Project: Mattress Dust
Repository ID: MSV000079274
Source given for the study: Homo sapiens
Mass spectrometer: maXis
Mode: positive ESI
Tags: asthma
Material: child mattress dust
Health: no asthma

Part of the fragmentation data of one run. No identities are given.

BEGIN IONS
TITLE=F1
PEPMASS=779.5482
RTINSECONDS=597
779.5477 100
184.0725 1
END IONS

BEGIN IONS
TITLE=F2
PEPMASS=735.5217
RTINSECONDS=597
735.5219 100
735.3927 2
END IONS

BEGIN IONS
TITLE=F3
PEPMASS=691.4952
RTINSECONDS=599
691.4957 100
133.0867 1
END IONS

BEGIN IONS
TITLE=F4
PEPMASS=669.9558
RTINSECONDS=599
133.0850 100
166.0900 97
144.0759 68
377.2192 46
END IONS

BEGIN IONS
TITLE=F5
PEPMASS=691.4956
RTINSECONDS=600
691.4958 100
691.3738 1
END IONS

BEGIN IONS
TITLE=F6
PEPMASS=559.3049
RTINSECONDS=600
215.1068 100
189.0547 78
256.1092 66
295.0959 61
135.0444 44
161.0951 20
216.1100 16
190.0572 12
296.1005 11
257.1136 11
321.1491 9
159.0443 9
136.0465 7
161.0586 7
227.1052 7
241.0863 4
322.1520 4
471.2146 3
147.1195 3
162.0981 3
258.1150 3
121.0635 3
297.1010 3
148.0508 2
253.1569 2
263.1109 2
255.1004 2
319.1729 2
251.1050 2
267.0988 2
282.1606 2
133.0618 2
END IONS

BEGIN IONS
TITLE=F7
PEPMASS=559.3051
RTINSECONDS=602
215.1072 100
256.1089 78
135.0439 71
295.0970 70
189.0535 40
161.0954 29
296.0999 16
216.1104 16
257.1125 13
227.1062 11
159.0446 10
121.0643 9
321.1452 9
557.3680 7
161.0596 6
255.1040 6
162.0985 5
148.0537 5
190.0576 4
END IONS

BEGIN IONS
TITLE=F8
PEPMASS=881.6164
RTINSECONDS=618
881.6166 100
END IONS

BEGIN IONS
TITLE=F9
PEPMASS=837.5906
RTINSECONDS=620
837.5912 100
END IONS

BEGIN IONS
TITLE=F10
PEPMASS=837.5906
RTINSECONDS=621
837.5918 100
END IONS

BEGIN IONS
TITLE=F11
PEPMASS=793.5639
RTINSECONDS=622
793.5635 100
184.0723 4
END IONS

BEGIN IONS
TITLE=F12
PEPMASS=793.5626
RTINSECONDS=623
793.5626 100
133.0841 2
184.0728 2
END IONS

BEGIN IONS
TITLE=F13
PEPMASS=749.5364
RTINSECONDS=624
749.5365 100
309.2775 1
END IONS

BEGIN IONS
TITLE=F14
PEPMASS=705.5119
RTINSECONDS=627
705.5118 100
184.0724 1
177.1115 1
END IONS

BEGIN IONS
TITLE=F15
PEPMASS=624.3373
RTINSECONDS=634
624.3370 100
161.0960 99
467.2198 49
291.0985 37
317.1525 32
329.1725 27
199.0365 16
468.2220 13
162.0984 13
318.1526 11
330.1744 9
292.1033 6
493.1945 5
264.2708 5
449.2115 4
469.2310 4
450.2095 4
217.0469 4
236.2356 4
END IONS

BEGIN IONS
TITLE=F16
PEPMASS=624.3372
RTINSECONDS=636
624.3359 100
467.2165 47
161.0966 44
135.0438 35
291.0993 29
329.1712 23
317.1526 21
468.2215 17
355.2195 14
199.0348 11
318.1523 10
225.0868 10
162.0970 7
489.2571 5
292.1005 5
469.2224 5
END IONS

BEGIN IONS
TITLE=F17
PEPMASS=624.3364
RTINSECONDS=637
624.3347 100
161.0959 52
467.2177 44
135.0442 37
317.1502 32
291.0982 29
199.0365 20
329.1725 18
468.2212 11
355.2236 8
225.0887 7
330.1766 6
318.1577 6
292.1019 6
162.1007 5
493.2034 4
335.1605 3
136.0472 3
449.2186 3
END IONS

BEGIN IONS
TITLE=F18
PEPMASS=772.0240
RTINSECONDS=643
177.1131 100
133.0850 88
144.0764 87
184.0724 63
188.1013 58
221.1395 56
166.0913 54
772.0208 35
421.2417 33
117.0918 33
377.2090 25
155.0989 24
463.2506 24
END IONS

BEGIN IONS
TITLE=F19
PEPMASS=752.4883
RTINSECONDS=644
752.4885 100
133.0862 8
144.0746 6
333.1879 4
166.0878 4
177.1108 3
221.1380 3
188.1009 3
377.2120 3
184.0716 2
421.2465 2
750.5358 2
END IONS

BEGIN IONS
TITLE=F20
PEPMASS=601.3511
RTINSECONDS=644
189.0548 100
321.1491 24
135.0435 18
161.0960 18
161.0594 8
190.0595 7
322.1499 7
147.1162 4
281.1534 4
253.1605 4
293.1520 3
282.1596 3
471.2173 2
263.1039 2
323.1591 2
599.4339 2
133.0624 2
261.0871 2
265.0884 2
END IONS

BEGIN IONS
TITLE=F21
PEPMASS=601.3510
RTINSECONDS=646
189.0546 100
321.1475 24
135.0435 12
161.0962 12
190.0575 12
161.0595 8
322.1512 6
295.0969 5
281.1540 4
147.1151 3
215.1068 3
133.0629 3
282.1613 2
471.2175 2
253.1569 2
256.1111 2
293.1539 2
191.0585 1
148.1176 1
265.0914 1
151.0715 1
162.0997 1
472.2153 1
END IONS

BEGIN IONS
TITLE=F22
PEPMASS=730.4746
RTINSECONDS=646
730.4756 100
133.0842 6
377.2146 5
144.0760 4
166.0900 4
177.1090 3
728.4847 2
221.1360 2
333.1830 2
188.1029 2
184.0737 2
465.2588 1
419.2224 1
END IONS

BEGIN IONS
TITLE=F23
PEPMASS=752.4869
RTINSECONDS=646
752.4904 100
133.0845 8
177.1140 6
144.0754 6
377.2107 5
END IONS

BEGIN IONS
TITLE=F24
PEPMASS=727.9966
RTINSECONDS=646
144.0761 100
133.0846 86
177.1120 76
166.0909 53
333.1904 39
188.1024 30
377.2137 29
254.1385 24
232.1291 20
421.2365 19
210.1128 17
END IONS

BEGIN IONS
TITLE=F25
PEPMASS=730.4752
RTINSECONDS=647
730.4747 100
177.1120 6
166.0894 5
144.0763 4
133.0840 4
377.2151 4
728.5035 4
221.1378 3
188.0998 3
333.1883 3
507.2735 2
421.2356 2
254.1501 2
END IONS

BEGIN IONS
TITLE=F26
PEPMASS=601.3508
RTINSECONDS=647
295.0963 100
215.1070 99
256.1086 79
135.0437 52
189.0542 40
296.0984 20
161.0961 18
257.1107 16
216.1095 15
321.1475 9
159.0432 7
471.2187 6
280.2616 5
227.1068 5
121.0642 5
147.1185 5
190.0573 4
253.1626 4
263.2382 4
161.0581 4
255.0995 4
267.1060 4
162.0985 4
599.4500 4
443.2222 3
472.2123 3
136.0492 3
327.2739 3
425.2092 3
148.0510 3
241.0853 2
END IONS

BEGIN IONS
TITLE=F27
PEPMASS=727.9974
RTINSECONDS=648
144.0764 100
166.0887 97
177.1121 63
133.0870 54
333.1852 40
377.2140 37
END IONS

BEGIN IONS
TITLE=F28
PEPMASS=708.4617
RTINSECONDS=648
708.4619 100
144.0753 4
177.1104 3
133.0856 2
421.2428 2
188.1009 2
166.0913 2
221.1374 2
184.0739 1
232.1294 1
377.2151 1
333.1888 1
END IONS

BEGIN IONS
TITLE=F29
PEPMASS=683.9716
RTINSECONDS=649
133.0864 100
177.1115 72
166.0901 69
188.1019 45
680.4330 41
144.0755 39
283.2656 38
210.1147 37
377.2118 35
END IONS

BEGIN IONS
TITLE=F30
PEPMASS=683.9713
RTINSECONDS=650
133.0860 100
144.0763 90
177.1124 88
166.0898 82
421.2388 58
188.1040 49
333.1901 41
377.2114 37
311.2963 36
336.2566 31
254.1406 31
178.1167 30
221.1390 29
210.1144 28
289.1617 25
265.1621 24
378.2179 24
232.1290 23
276.1584 22
END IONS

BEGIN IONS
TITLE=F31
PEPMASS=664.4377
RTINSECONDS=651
664.4366 100
311.2921 8
133.0843 6
144.0755 4
377.2139 4
177.1129 3
END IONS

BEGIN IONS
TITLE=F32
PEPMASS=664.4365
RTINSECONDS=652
664.4344 100
133.0865 4
166.0911 3
177.1135 2
144.0764 2
421.2401 2
221.1361 1
311.2942 1
377.2156 1
188.1036 1
471.3190 1
232.1257 1
131.0754 1
134.0939 1
513.3768 1
END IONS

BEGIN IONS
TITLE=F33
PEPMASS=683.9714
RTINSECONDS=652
177.1121 100
166.0905 93
188.1034 88
283.2654 83
133.0850 61
287.1503 59
END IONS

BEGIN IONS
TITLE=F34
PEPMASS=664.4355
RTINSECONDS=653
664.4372 100
133.0863 5
311.2932 4
283.2625 3
144.0763 3
421.2350 2
662.4788 2
333.1891 2
177.1135 2
END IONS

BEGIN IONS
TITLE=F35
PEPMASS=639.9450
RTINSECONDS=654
144.0762 100
221.1373 96
177.1118 95
166.0889 94
133.0847 90
333.1891 59
377.2129 49
283.2629 43
210.1149 39
463.2553 29
513.3741 29
421.2409 27
465.2705 25
471.3310 25
485.3380 22
END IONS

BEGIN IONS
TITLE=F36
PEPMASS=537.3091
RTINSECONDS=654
537.3098 100
537.3874 8
536.5740 6
537.5735 4
END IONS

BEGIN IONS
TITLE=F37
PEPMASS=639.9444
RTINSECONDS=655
177.1114 100
133.0850 72
166.0882 65
377.2142 55
283.2629 41
638.3176 38
188.1037 38
144.0764 37
637.3172 30
421.2393 25
221.1400 23
469.3501 21
457.3112 21
END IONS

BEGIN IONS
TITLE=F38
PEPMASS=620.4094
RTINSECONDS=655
620.4098 100
177.1108 6
144.0749 4
133.0857 4
377.2177 2
166.0887 2
511.2082 2
188.1031 2
333.1908 2
618.4381 2
613.3436 2
END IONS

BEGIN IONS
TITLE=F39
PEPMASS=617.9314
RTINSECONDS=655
177.1114 100
144.0756 75
615.4452 73
133.0843 61
166.0893 48
188.1037 38
377.2103 35
333.1852 26
221.1401 25
135.0426 24
421.2398 22
210.1143 17
END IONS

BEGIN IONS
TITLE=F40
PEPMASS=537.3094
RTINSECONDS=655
537.3079 100
537.5768 5
536.5711 5
END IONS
